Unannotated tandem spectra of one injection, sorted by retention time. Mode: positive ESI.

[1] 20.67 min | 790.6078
Top: [184.073]
High: [185.076 / 186.077]
Mid: [187.081]
Low: [124.999]

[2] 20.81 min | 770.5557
Top: [184.073]
High: [629.539]
Mid: [341.304 / 342.307 / 343.310 / 628.535]
Low: [95.085 / 203.179 / 627.531]

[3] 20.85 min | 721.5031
Top: [184.073]
Mid: [185.076 / 186.077 / 280.299]
Low: [281.302]

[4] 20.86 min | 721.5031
Top: [183.969]
High: [184.996]
Mid: [186.000 / 280.308 / 597.597]
Low: [281.259]

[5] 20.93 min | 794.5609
Top: [184.073]
High: [653.548]
Mid: [264.268]
Low: [124.999]

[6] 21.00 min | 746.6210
Top: [184.079 / 604.811]
High: [605.566]
Mid: [185.023 / 604.028 / 727.671]
Low: [728.672]

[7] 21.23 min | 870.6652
Top: [184.073]
Mid: [683.072]
Low: [199.899 / 297.329 / 336.950 / 417.333 / 532.317 / 534.624 / 716.855 / 769.227 / 821.571 / 836.411]

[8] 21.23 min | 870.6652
Top: [812.693]
Mid: [685.741 / 811.642]

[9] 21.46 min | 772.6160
Top: [184.026]
Mid: [184.997 / 631.606]

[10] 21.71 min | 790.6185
Top: [183.972]
High: [184.953]
Mid: [185.964 / 747.455]
Low: [343.127]

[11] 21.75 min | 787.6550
Top: [184.019]
High: [184.996]
Mid: [185.985 / 769.649]

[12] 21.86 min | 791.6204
Top: [184.073]
High: [185.076]
Mid: [186.077]
Low: [124.999]

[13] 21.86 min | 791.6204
Top: [184.000]
High: [184.991]
Mid: [186.008 / 762.078]
Low: [187.020]

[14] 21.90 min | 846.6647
Top: [788.611]
Mid: [661.616 / 787.641]
Low: [184.055]

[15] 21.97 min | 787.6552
Top: [183.999]
High: [184.996]
Mid: [186.036 / 769.631]

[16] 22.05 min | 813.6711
Top: [184.043]
Mid: [185.046 / 186.019 / 795.739]

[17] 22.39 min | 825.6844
Top: [184.004]
Mid: [184.992 / 765.615 / 766.594 / 796.350 / 807.711]
Low: [795.478 / 825.695]

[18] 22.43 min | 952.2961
Top: [903.286]
Mid: [237.042 / 681.182 / 902.432]
Low: [607.238]

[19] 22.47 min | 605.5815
Top: [299.221 / 346.300 / 570.556 / 588.504]
Mid: [569.693]
Low: [300.192 / 345.325]

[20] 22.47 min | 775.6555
Top: [184.038]
High: [185.052]
Mid: [186.066 / 757.745]

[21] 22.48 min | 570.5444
Top: [570.536]
High: [272.248]
Mid: [225.124 / 254.237 / 299.208 / 328.303]
Low: [120.977 / 122.998 / 134.996 / 137.033 / 149.038 / 151.074 / 158.096 / 172.136 / 207.145 / 271.278 / 496.507 / 553.409]

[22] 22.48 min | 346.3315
Top: [272.286]
High: [254.242]
Mid: [81.043 / 95.044 / 97.011 / 111.116 / 120.988 / 135.015 / 136.151 / 149.040 / 150.042 / 158.085 / 172.118 / 253.252 / 271.254 / 290.209 / 328.193]
Low: [83.109 / 96.088 / 98.069 / 108.999 / 163.096]

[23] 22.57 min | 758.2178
Top: [149.045 / 184.073 / 281.051 / 299.061 / 341.017]
High: [221.084 / 225.042 / 355.069 / 359.028 / 415.036]
Mid: [147.065 / 167.055 / 207.032 / 239.095 / 266.999 / 285.009 / 326.965 / 344.976 / 400.983 / 429.087 / 475.002 / 599.594]

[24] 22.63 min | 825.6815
Top: [184.001]
High: [766.650]
Mid: [765.663 / 796.377 / 807.713 / 825.684]

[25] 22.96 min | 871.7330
Top: [184.073]
High: [268.130]
Mid: [104.107 / 185.076 / 250.119 / 269.133 / 688.528]

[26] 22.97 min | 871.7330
Top: [268.021 / 787.617]
High: [688.524 / 812.551 / 813.570]
Mid: [183.922 / 250.109 / 269.029 / 633.470 / 686.562 / 687.609 / 689.585 / 786.616 / 811.883 / 853.508 / 854.600]
Low: [842.444]

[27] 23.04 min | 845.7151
Top: [184.073]
Mid: [104.107 / 185.076 / 268.130 / 789.336]
Low: [186.078 / 733.274]

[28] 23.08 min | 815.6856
Top: [184.047]
High: [185.038 / 797.759]
Mid: [186.023]

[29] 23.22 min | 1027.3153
Top: [237.079]
Mid: [223.063 / 238.079 / 239.075 / 311.097]
Low: [163.060 / 207.068]

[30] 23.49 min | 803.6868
Top: [184.050]
Mid: [184.971 / 185.977 / 784.780 / 785.733]

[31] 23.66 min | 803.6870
Top: [184.008]
Mid: [185.012 / 185.983 / 785.719]

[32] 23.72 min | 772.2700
Top: [221.084 / 225.042]
High: [149.045 / 239.095 / 281.051 / 299.061]
Mid: [147.065 / 167.055 / 207.032 / 295.102 / 355.069 / 369.121]
Low: [184.073 / 209.011 / 285.009]

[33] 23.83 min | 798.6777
Top: [184.073]
Mid: [185.077 / 264.267]

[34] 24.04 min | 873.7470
Top: [184.073]
Mid: [104.107 / 185.075 / 268.129]
Low: [148.840 / 185.208 / 198.968 / 226.804 / 258.859 / 287.769 / 346.201 / 478.162 / 499.734 / 598.745 / 624.447 / 634.204 / 653.128 / 740.303]

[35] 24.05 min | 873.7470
Top: [268.074 / 635.304 / 690.365 / 789.743 / 815.557 / 837.740 / 855.578]
High: [183.992 / 269.102 / 309.260 / 526.458 / 590.466 / 814.716]
Mid: [185.080 / 493.990 / 599.638 / 683.323 / 688.501 / 691.437 / 788.767 / 827.641 / 856.623]

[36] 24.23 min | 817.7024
Top: [184.033]
High: [185.019 / 799.733]
Mid: [186.018]

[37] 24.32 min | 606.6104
Top: [264.268 / 265.271]
High: [236.237 / 237.240 / 266.284 / 588.606]
Mid: [224.237 / 238.243 / 250.253 / 251.256 / 252.269 / 253.272 / 254.248 / 255.251 / 282.279 / 283.282 / 284.295 / 340.357 / 587.595 / 606.613]
Low: [225.240 / 341.360]

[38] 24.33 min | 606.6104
Top: [587.674]
High: [264.288 / 265.255 / 588.563]
Mid: [236.217 / 237.206 / 266.260 / 575.635 / 576.630]
Low: [282.264 / 283.275 / 340.359 / 341.350 / 606.605]

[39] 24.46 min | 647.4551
Top: [647.457]
Mid: [441.291]
Low: [147.117 / 189.164 / 291.114 / 347.177 / 348.179 / 385.229 / 403.239 / 442.294 / 591.395 / 592.399]

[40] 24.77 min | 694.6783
Top: [676.641]
High: [636.539]
Mid: [309.293 / 311.217 / 618.658 / 634.198 / 658.804 / 675.953 / 677.476]
Low: [617.817 / 635.488 / 659.621]

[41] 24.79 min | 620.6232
Top: [602.703]
High: [265.288]
Mid: [250.284 / 251.265 / 264.308 / 266.295 / 590.695 / 601.833]
Low: [283.294 / 589.736]

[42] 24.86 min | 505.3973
Top: [487.424 / 497.174]
High: [488.319]
Mid: [311.227 / 313.777 / 405.309 / 411.415 / 415.455 / 417.254 / 420.146 / 421.157 / 429.261 / 443.453 / 445.299 / 446.298 / 447.256 / 459.432 / 460.338 / 463.513 / 469.430 / 473.721 / 486.767]

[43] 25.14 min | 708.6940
Top: [632.695 / 650.617]
Mid: [523.496 / 651.831 / 663.473 / 690.525 / 691.474]
Low: [411.360 / 435.387 / 437.380]

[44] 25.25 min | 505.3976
Top: [487.407 / 497.124]
High: [445.303 / 447.238 / 488.436]
Mid: [253.090 / 311.305 / 333.343 / 375.153 / 378.448 / 389.379 / 420.189 / 421.191 / 431.329 / 444.315 / 446.326 / 461.373 / 463.128 / 469.404 / 471.267 / 475.396 / 496.238]

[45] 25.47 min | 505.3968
Top: [487.436 / 496.995]
Mid: [253.065 / 268.969 / 277.210 / 299.230 / 313.168 / 364.980 / 393.206 / 417.346 / 419.875 / 421.336 / 427.277 / 443.270 / 445.207 / 447.233 / 449.307 / 469.322 / 486.783 / 488.405 / 489.333 / 497.987]

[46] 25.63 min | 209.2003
Top: [148.975 / 191.200]
High: [139.065 / 167.064]
Mid: [113.059 / 123.085 / 124.160 / 135.148 / 150.161 / 153.116 / 181.178]
Low: [99.107 / 109.117 / 110.126 / 138.095 / 163.181 / 165.119]

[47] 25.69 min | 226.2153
Top: [166.073 / 167.093]
High: [86.114 / 100.066 / 141.084 / 208.241]
Mid: [122.109 / 123.116 / 150.069 / 165.156 / 168.096 / 184.203 / 209.198]
Low: [72.080 / 136.118 / 140.098 / 155.037 / 169.155]

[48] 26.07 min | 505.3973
Top: [487.237 / 496.761]
High: [488.194 / 497.398]
Mid: [123.052 / 253.015 / 267.083 / 283.187 / 297.171 / 319.268 / 339.256 / 347.202 / 351.293 / 417.119 / 420.167 / 445.259 / 446.133 / 447.268 / 459.464 / 461.336 / 469.260 / 489.211]

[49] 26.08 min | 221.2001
Top: [203.181]
High: [160.999 / 165.145 / 175.040 / 193.157 / 204.129]
Mid: [109.070 / 111.111 / 133.108 / 136.093 / 147.180 / 150.148 / 159.206 / 161.926 / 162.966 / 177.220 / 185.084 / 189.197]
Low: [95.064 / 114.951 / 121.115 / 125.069]

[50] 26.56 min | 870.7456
Top: [573.780 / 599.689 / 853.998 / 854.656]
High: [574.559 / 600.537]
Mid: [572.099 / 573.144 / 575.510 / 601.488 / 835.833 / 836.824 / 855.442]
Low: [576.610]

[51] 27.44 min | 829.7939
Top: [570.546]
High: [523.470]
Mid: [95.085 / 225.221 / 272.296]
Low: [109.101 / 123.117]

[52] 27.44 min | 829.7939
Top: [523.701 / 570.799 / 571.493]
High: [524.577]
Mid: [572.403 / 812.862 / 813.847]
Low: [525.558]

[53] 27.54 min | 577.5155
Top: [577.522]
High: [265.196]
Mid: [239.160 / 247.190 / 313.247 / 319.233 / 320.245 / 321.251]
Low: [123.034 / 135.028 / 137.045 / 149.031 / 151.040 / 163.047 / 165.071 / 240.160 / 263.173 / 264.196 / 266.170 / 314.224 / 502.474 / 503.481]

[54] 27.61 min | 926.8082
Top: [627.658 / 909.901]
High: [603.683]
Mid: [577.713 / 578.672 / 579.643 / 599.632 / 601.631 / 629.633 / 891.883 / 910.817]
Low: [604.665 / 628.650 / 631.646 / 653.659]

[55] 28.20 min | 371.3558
Top: [244.160 / 258.181 / 260.190]
High: [135.027 / 147.041 / 161.033 / 162.045 / 175.068 / 176.082 / 189.099 / 190.109 / 203.099 / 204.108 / 215.130 / 216.123 / 230.149 / 234.192 / 243.124 / 259.177 / 274.206 / 288.212 / 314.244]

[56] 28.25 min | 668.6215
Top: [370.419 / 371.386]
High: [369.400]
Mid: [651.704]

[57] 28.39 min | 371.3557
Top: [244.253 / 258.262 / 260.280]
High: [135.060 / 147.077 / 148.088 / 149.098 / 161.105 / 162.089 / 176.117 / 190.176 / 203.193 / 204.181 / 215.159 / 216.174 / 230.185 / 234.213 / 243.232 / 245.243 / 259.277 / 261.317 / 274.295]

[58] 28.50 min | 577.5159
Top: [265.178]
High: [239.153]
Mid: [134.987 / 137.006 / 149.001 / 151.036 / 165.066 / 221.147 / 247.182 / 313.216 / 321.243 / 503.462]
Low: [120.998 / 123.031 / 163.046 / 521.451]

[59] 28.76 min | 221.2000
Top: [203.106]
High: [150.071 / 175.065 / 204.140]
Mid: [95.116 / 112.134 / 123.094 / 129.000 / 136.066 / 137.179 / 139.105 / 139.970 / 161.057 / 162.088 / 163.041 / 176.990 / 193.009]
Low: [133.113 / 153.004 / 178.173 / 180.026 / 185.123]

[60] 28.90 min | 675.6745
Top: [305.212 / 306.191]
High: [307.202]
Low: [369.390 / 370.402]

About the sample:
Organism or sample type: Homo sapiens
Acquired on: LTQ Velos ETD
Study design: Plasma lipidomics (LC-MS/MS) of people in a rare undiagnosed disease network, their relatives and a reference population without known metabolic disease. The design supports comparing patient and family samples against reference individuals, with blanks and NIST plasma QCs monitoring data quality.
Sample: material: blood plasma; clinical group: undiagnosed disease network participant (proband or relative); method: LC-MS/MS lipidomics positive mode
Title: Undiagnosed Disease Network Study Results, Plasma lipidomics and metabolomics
